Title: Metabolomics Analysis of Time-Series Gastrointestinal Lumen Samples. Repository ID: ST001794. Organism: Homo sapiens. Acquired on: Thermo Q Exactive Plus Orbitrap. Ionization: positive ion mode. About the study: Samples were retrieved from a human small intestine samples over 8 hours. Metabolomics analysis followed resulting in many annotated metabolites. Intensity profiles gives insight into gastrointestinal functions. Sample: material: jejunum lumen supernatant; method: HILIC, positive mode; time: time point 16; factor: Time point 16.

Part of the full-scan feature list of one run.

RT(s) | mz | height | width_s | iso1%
376 | 121.0844 | 7.1e5 | 4 | -
376 | 116.0623 | 7.0e5 | 2 | -
376 | 194.1095 | 6.9e5 | 3 | -
376 | 463.5481 | 5.5e5 | 3 | -
376 | 112.3275 | 4.8e5 | 4 | -
376 | 107.8247 | 3.5e5 | 3 | -
376 | 103.0712 | 3.5e5 | 4 | -
376 | 117.0786 | 3.0e5 | 4 | -
376 | 168.0937 | 3.0e5 | 2 | -
376 | 109.1014 | 2.6e5 | 3 | -
377 | 115.0545 | 2.4e6 | 4 | -
377 | 156.0938 | 1.3e6 | 2 | -
377 | 179.0859 | 1.2e6 | 4 | -
377 | 167.0859 | 1.1e6 | 3 | -
377 | 153.0702 | 9.1e5 | 4 | -
377 | 304.1774 | 8.7e5 | 4 | -
377 | 467.5015 | 6.2e5 | 4 | -
377 | 483.1428 | 6.0e5 | 4 | -
377 | 469.1097 | 5.3e5 | 3 | -
377 | 133.3322 | 1.5e6 | 2 | -
377 | 133.5799 | 6.5e5 | 2 | -
377 | 470.3293 | 5.8e5 | 4 | -
378 | 536.3264 | 2.6e6 | 3 | 22
378 | 133.3290 | 2.2e6 | 3 | -
378 | 747.3850 | 8.9e5 | 3 | -
378 | 533.5498 | 6.9e5 | 2 | -
378 | 479.2871 | 5.7e5 | 2 | -
378 | 133.5829 | 4.9e5 | 2 | -
378 | 129.0727 | 3.2e5 | 2 | -
379 | 561.3584 | 7.8e5 | 3 | -
379 | 229.1188 | 1.1e6 | 3 | -
379 | 196.1338 | 3.0e5 | 4 | -
380 | 60.0447 | 7.1e5 | 5 | -
380 | 464.3015 | 4.9e5 | 2 | -
380 | 170.0968 | 2.8e5 | 28 | -
380 | 122.0967 | 1.8e6 | 7 | -
380 | 415.2922 | 8.8e5 | 2 | -
380 | 288.1241 | 4.4e5 | 4 | -
380 | 478.1723 | 4.1e5 | 3 | -
380 | 338.3427 | 3.0e5 | 18 | -
381 | 531.3108 | 1.6e6 | 2 | 33
381 | 620.3671 | 4.0e5 | 2 | -
381 | 375.2250 | 3.1e5 | 2 | -
381 | 555.3114 | 2.8e5 | 2 | -
381 | 488.2998 | 1.3e6 | 9 | 27
381 | 483.2544 | 9.1e5 | 3 | 34
381 | 214.0999 | 7.2e5 | 10 | -
381 | 265.1778 | 6.5e5 | 17 | -
381 | 214.0342 | 6.0e5 | 3 | -
381 | 293.1617 | 4.6e5 | 2 | -
381 | 504.2733 | 4.0e5 | 4 | -
381 | 222.1132 | 3.1e5 | 3 | -
382 | 141.0871 | 1.4e6 | 3 | -
382 | 139.0841 | 5.7e5 | 3 | -
382 | 605.4003 | 4.4e5 | 2 | -
382 | 97.0842 | 3.9e5 | 2 | -
382 | 210.1131 | 3.3e5 | 12 | -
382 | 141.0007 | 2.6e6 | 49 | 9
382 | 433.2457 | 1.4e6 | 5 | 23
382 | 144.9825 | 1.1e6 | 31 | -
382 | 137.0714 | 8.7e5 | 4 | -
382 | 490.2081 | 7.4e5 | 3 | 44
382 | 783.4923 | 6.3e5 | 2 | 51
382 | 113.1076 | 5.5e5 | 5 | -
382 | 228.1967 | 2.9e5 | 27 | -
382 | 318.1821 | 1.7e6 | 3 | 24
382 | 83.0605 | 1.5e6 | 8 | -
382 | 214.1447 | 4.8e5 | 5 | -
383 | 449.3375 | 2.3e6 | 2 | 29
383 | 173.1401 | 5.0e5 | 3 | -
383 | 214.0305 | 4.4e5 | 2 | -
383 | 330.2395 | 3.9e5 | 4 | -
383 | 60.0641 | 3.1e5 | 17 | -
383 | 195.1230 | 2.9e5 | 89 | -
383 | 537.1255 | 2.6e5 | 3 | -
383 | 530.2794 | 1.7e6 | 3 | 26
383 | 77.0387 | 1.7e6 | 17 | -
383 | 427.2927 | 1.3e6 | 4 | 23
383 | 450.3229 | 1.2e6 | 7 | 34
383 | 214.1019 | 9.5e5 | 12 | -
383 | 780.4304 | 5.1e5 | 3 | 51
383 | 119.0688 | 3.2e5 | 33 | -
384 | 423.7483 | 1.7e6 | 2 | 55
384 | 428.2805 | 4.9e5 | 3 | 29
384 | 240.0875 | 3.2e5 | 5 | -
384 | 446.2909 | 1.3e6 | 3 | 31
384 | 111.0919 | 1.0e6 | 7 | -
384 | 389.2192 | 8.8e5 | 2 | 18
384 | 509.3598 | 7.8e5 | 3 | -
384 | 263.1033 | 6.6e5 | 5 | 15
384 | 410.2701 | 6.6e5 | 2 | 27
384 | 846.4889 | 4.1e5 | 2 | -
384 | 167.0819 | 3.1e5 | 3 | -
384 | 305.1867 | 3.0e5 | 6 | -
384 | 180.1023 | 2.9e5 | 4 | -
384 | 334.2134 | 2.6e5 | 2 | -
385 | 118.0654 | 2.3e6 | 1 | -
385 | 118.0865 | 8.6e5 | 7 | -
385 | 394.2347 | 3.7e5 | 2 | -
385 | 753.3723 | 3.4e5 | 3 | 65
385 | 463.2715 | 3.4e5 | 2 | -
385 | 209.1288 | 2.9e5 | 5 | -
385 | 214.0696 | 2.8e5 | 5 | -
385 | 464.1926 | 2.7e5 | 2 | -
385 | 88.1123 | 6.8e5 | 12 | -
385 | 563.3374 | 5.1e5 | 2 | -
385 | 137.0461 | 4.6e5 | 3 | -
385 | 459.2534 | 4.0e5 | 2 | -
386 | 165.1027 | 5.9e5 | 3 | -
386 | 519.3112 | 9.1e5 | 2 | 31
386 | 781.2713 | 5.9e5 | 2 | 52
386 | 145.1339 | 5.6e5 | 2 | -
386 | 146.9807 | 5.4e5 | 31 | -
386 | 758.2798 | 4.6e5 | 3 | -
386 | 759.7905 | 4.2e5 | 2 | -
386 | 502.2842 | 3.1e5 | 2 | -
387 | 521.0940 | 1.0e6 | 3 | 25
387 | 102.1280 | 7.7e5 | 10 | -
387 | 326.1469 | 4.9e5 | 3 | -
387 | 118.0865 | 1.1e6 | 2 | -
387 | 728.4534 | 5.0e5 | 3 | 42
388 | 122.0967 | 1.7e6 | 2 | -
388 | 111.0919 | 1.3e6 | 3 | -
388 | 139.1233 | 7.9e5 | 10 | -
388 | 177.0550 | 4.3e5 | 19 | -
388 | 500.3055 | 4.0e5 | 2 | 32
388 | 464.2843 | 1.6e6 | 2 | 31
388 | 482.2950 | 9.3e5 | 2 | 25
388 | 517.3320 | 3.5e5 | 3 | 30
388 | 445.3031 | 3.2e5 | 3 | -
388 | 570.2843 | 3.1e5 | 2 | -
389 | 303.1712 | 8.6e5 | 4 | -
389 | 414.1769 | 4.1e5 | 20 | 23
389 | 531.3113 | 3.8e5 | 2 | 35
389 | 122.0967 | 1.7e6 | 7 | -
389 | 350.2084 | 1.4e6 | 3 | 19
389 | 509.3600 | 9.2e5 | 2 | -
389 | 102.1280 | 8.4e5 | 2 | -
389 | 369.1190 | 7.3e5 | 19 | -
389 | 464.3021 | 7.3e5 | 3 | 37
389 | 766.3395 | 6.7e5 | 3 | -
389 | 481.3285 | 5.4e5 | 3 | 32
389 | 60.0447 | 5.3e5 | 2 | -
389 | 495.3805 | 5.3e5 | 12 | 34
389 | 407.1647 | 5.1e5 | 2 | 21
389 | 762.3062 | 4.4e5 | 6 | -
389 | 434.3279 | 2.8e5 | 2 | -
389 | 623.3237 | 2.8e5 | 2 | 44
390 | 222.1131 | 9.0e5 | 3 | 15
390 | 524.2997 | 6.3e5 | 2 | -
390 | 781.2709 | 3.2e5 | 3 | 48
391 | 118.0654 | 2.3e6 | 4 | -
391 | 352.3332 | 3.4e5 | 2 | -
391 | 332.2078 | 2.7e5 | 3 | -
391 | 232.0975 | 5.6e5 | 3 | 18
391 | 335.0681 | 3.9e5 | 3 | 19
391 | 574.2148 | 3.6e5 | 3 | 27
391 | 489.1856 | 2.8e5 | 2 | -
392 | 767.3493 | 6.6e5 | 4 | 40
392 | 60.0447 | 6.5e5 | 9 | -
392 | 357.1237 | 4.1e5 | 3 | 10
392 | 371.1395 | 3.2e5 | 3 | 24
392 | 464.1928 | 1.4e6 | 3 | 26
392 | 763.3204 | 1.1e6 | 7 | 48
392 | 502.3250 | 3.9e5 | 2 | -
392 | 316.2240 | 3.4e5 | 2 | -
392 | 522.2840 | 2.8e5 | 2 | -
393 | 212.0926 | 1.4e6 | 3 | 10
393 | 80.0496 | 3.9e5 | 3 | -
393 | 621.3623 | 3.8e5 | 2 | 27
393 | 407.2399 | 3.3e5 | 6 | 19
393 | 654.2314 | 2.7e5 | 6 | -
393 | 765.3361 | 2.5e6 | 5 | 44
393 | 336.1384 | 1.5e6 | 3 | 22
393 | 139.1233 | 9.3e5 | 6 | -
393 | 214.0305 | 5.2e5 | 4 | -
393 | 328.2240 | 4.4e5 | 5 | -
394 | 182.0817 | 1.0e6 | 6 | 10
394 | 761.3045 | 8.0e5 | 3 | 41
394 | 306.1489 | 6.3e5 | 3 | 13
394 | 182.1182 | 3.9e5 | 4 | -
394 | 261.0912 | 1.4e6 | 3 | 11
394 | 343.2641 | 8.0e5 | 2 | 22
394 | 475.1726 | 6.5e5 | 3 | 30
394 | 342.2398 | 5.5e5 | 5 | 21
394 | 101.0793 | 5.2e5 | 284 | -
394 | 458.2912 | 4.9e5 | 3 | 29
394 | 524.2999 | 3.9e5 | 3 | 35
395 | 769.4767 | 4.7e5 | 3 | 62
395 | 113.1076 | 1.0e6 | 12 | -
395 | 462.1982 | 3.8e5 | 3 | -
396 | 224.1287 | 7.0e5 | 6 | -
396 | 251.1396 | 5.0e5 | 2 | -
396 | 305.1864 | 3.9e5 | 2 | 22
396 | 591.3478 | 3.8e5 | 2 | 32
396 | 522.2838 | 3.6e5 | 2 | 24
396 | 77.0387 | 1.4e6 | 3 | -
396 | 248.0925 | 1.1e6 | 3 | 13
396 | 88.1123 | 5.5e5 | 10 | -
397 | 584.3448 | 1.2e6 | 2 | 31
